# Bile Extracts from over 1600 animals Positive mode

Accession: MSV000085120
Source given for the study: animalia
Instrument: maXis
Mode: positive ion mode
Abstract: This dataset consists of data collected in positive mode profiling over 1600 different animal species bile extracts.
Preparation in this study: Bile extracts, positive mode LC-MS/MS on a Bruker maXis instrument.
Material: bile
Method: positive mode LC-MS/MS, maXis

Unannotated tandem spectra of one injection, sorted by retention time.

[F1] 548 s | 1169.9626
++++ [50-100%] | 405.3101
+++ [20-50%] | 406.3136
++ [5-20%] | 423.3215; 424.3264
+ [0-5%] | 407.3197; 446.3368; 787.6318

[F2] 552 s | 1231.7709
++++ [50-100%] | 1157.6997; 1158.6954; 1231.7711
+++ [20-50%] | 1118.6228; 1119.6365; 1159.7169; 1175.7034; 1198.7758
++ [5-20%] | 1156.6874; 1158.5961

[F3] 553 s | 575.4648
++++ [50-100%] | 319.2246; 575.4730
++ [5-20%] | 239.2377; 320.2213; 320.2500; 321.2422; 572.4219; 572.4968; 573.4556; 573.5010

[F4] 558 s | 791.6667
++++ [50-100%] | 184.0724; 407.3258
+++ [20-50%] | 408.3292; 425.3359
++ [5-20%] | 426.3379
+ [0-5%] | 405.3177; 409.3280; 448.3464; 542.4747; 666.4769

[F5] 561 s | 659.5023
++++ [50-100%] | 657.4955; 659.5094
++ [5-20%] | 149.1302; 216.9237; 264.2685; 319.2157; 347.2566; 375.2504; 656.4858; 657.3705

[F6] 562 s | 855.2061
++++ [50-100%] | 855.2084
++ [5-20%] | 146.9828; 226.9525; 355.0617
+ [0-5%] | 184.0735; 216.9083; 356.0796; 359.0167; 666.4816; 796.5496

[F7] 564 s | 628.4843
++++ [50-100%] | 560.4981
+++ [20-50%] | 561.4999
++ [5-20%] | 562.4969
+ [0-5%] | 560.3508; 561.4044; 562.4586; 625.4747

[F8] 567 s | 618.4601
++++ [50-100%] | 539.9994; 560.4963; 616.4875
+++ [20-50%] | 475.9867; 477.9923; 517.4155; 558.0195; 561.4775; 615.4988; 616.5564

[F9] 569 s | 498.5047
++++ [50-100%] | 498.5040
++ [5-20%] | 158.9627; 226.9556; 496.4879
+ [0-5%] | 184.0550; 184.0717; 268.2858; 496.3051; 496.4098; 496.4502

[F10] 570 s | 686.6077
++++ [50-100%] | 686.6083
++ [5-20%] | 216.9214; 561.4554; 683.5150; 684.5324; 684.5875
+ [0-5%] | 132.0637; 218.1057; 620.5146; 683.4512

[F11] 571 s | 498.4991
++++ [50-100%] | 498.5009
++ [5-20%] | 158.9657
+ [0-5%] | 159.9680; 198.1482; 226.9453; 230.1829; 268.2951; 468.3676; 495.3452; 496.5422

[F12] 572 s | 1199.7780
++++ [50-100%] | 1199.7791
++ [5-20%] | 1197.7606
+ [0-5%] | 619.2864; 729.2767; 731.2802; 785.3531; 900.6061; 1197.6396

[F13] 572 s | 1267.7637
++++ [50-100%] | 1199.7847; 1200.7848
+++ [20-50%] | 1201.7898
++ [5-20%] | 1199.5488; 1201.6882; 1202.7854

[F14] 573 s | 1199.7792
++++ [50-100%] | 1199.7732
++ [5-20%] | 1197.7582
+ [0-5%] | 294.1494; 657.4605; 725.5683; 742.7404; 830.5416

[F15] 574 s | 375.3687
++++ [50-100%] | 375.3670
+++ [20-50%] | 165.1402
++ [5-20%] | 150.1189; 151.1214; 284.2625; 304.2893; 319.2995; 319.3205
+ [0-5%] | 121.0727; 157.1006

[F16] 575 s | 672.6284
++++ [50-100%] | 672.6262
++ [5-20%] | 216.9214; 226.9563; 289.1243; 602.3005; 670.4951
+ [0-5%] | 184.0710; 330.1706; 606.5204; 629.3971

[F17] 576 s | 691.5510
++++ [50-100%] | 158.9595; 216.9183; 226.9422; 351.2463; 562.5048; 563.4976; 688.5579; 689.4541; 689.5400
+++ [20-50%] | 218.9247

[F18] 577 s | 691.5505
++++ [50-100%] | 691.5498
++ [5-20%] | 216.9223; 226.9503; 351.2541; 407.2785; 689.5408
+ [0-5%] | 352.8972; 625.5054; 633.5143; 689.4786

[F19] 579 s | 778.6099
++++ [50-100%] | 184.0724; 778.6080
++ [5-20%] | 146.9777; 158.9653; 200.9533; 226.9500; 409.2163; 662.5392; 723.5025; 776.5677

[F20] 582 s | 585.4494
++++ [50-100%] | 585.4474
++ [5-20%] | 529.3959; 582.4512; 583.4659
+ [0-5%] | 226.9520; 301.2122; 447.2784; 530.4005; 582.5778; 583.5960

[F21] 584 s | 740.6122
++++ [50-100%] | 672.6230; 673.6252
++ [5-20%] | 206.8894; 216.9077; 216.9286; 270.9738; 672.3425; 674.6219; 737.5005; 738.6126

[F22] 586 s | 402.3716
++++ [50-100%] | 311.2862; 346.3144; 400.3665; 400.4037
+++ [20-50%] | 189.1598; 267.1322; 311.2488; 342.3127; 384.3724; 385.3703

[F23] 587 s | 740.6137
++++ [50-100%] | 672.6248
+++ [20-50%] | 673.6254
++ [5-20%] | 134.9973; 158.9697; 200.9492; 216.9210; 226.9497; 270.9762; 672.4814; 673.4963

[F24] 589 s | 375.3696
++++ [50-100%] | 375.3689
+++ [20-50%] | 165.1368
++ [5-20%] | 150.1140; 304.2736; 319.3081
+ [0-5%] | 109.0712; 121.0780; 122.0773; 283.2551; 320.3088

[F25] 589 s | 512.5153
++++ [50-100%] | 512.5186
+ [0-5%] | 147.1077; 269.1442; 360.2622; 510.4742; 510.5306

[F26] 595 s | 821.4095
++++ [50-100%] | 685.4379
+++ [20-50%] | 686.4361
++ [5-20%] | 157.0813; 184.0708; 226.9529; 639.5004; 686.3607; 687.4187
+ [0-5%] | 153.1351; 763.4905

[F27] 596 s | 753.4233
++++ [50-100%] | 685.4353
+++ [20-50%] | 615.4973; 686.4359
++ [5-20%] | 146.9821; 184.0771; 216.9212; 351.2512; 616.4956; 685.3093; 687.4415

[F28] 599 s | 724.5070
++++ [50-100%] | 685.4330
+++ [20-50%] | 686.4367
++ [5-20%] | 588.5264; 589.5328; 687.4390

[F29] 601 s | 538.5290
++++ [50-100%] | 538.5303
+++ [20-50%] | 200.9461
++ [5-20%] | 167.0694; 216.9221; 256.2443; 264.2734; 282.2791; 283.2560
+ [0-5%] | 158.9629; 254.2317

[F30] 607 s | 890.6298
++++ [50-100%] | 822.6402; 823.6468
++ [5-20%] | 216.9211; 226.9495; 270.9786; 639.5053; 641.5117; 822.4463; 823.4835; 824.6582
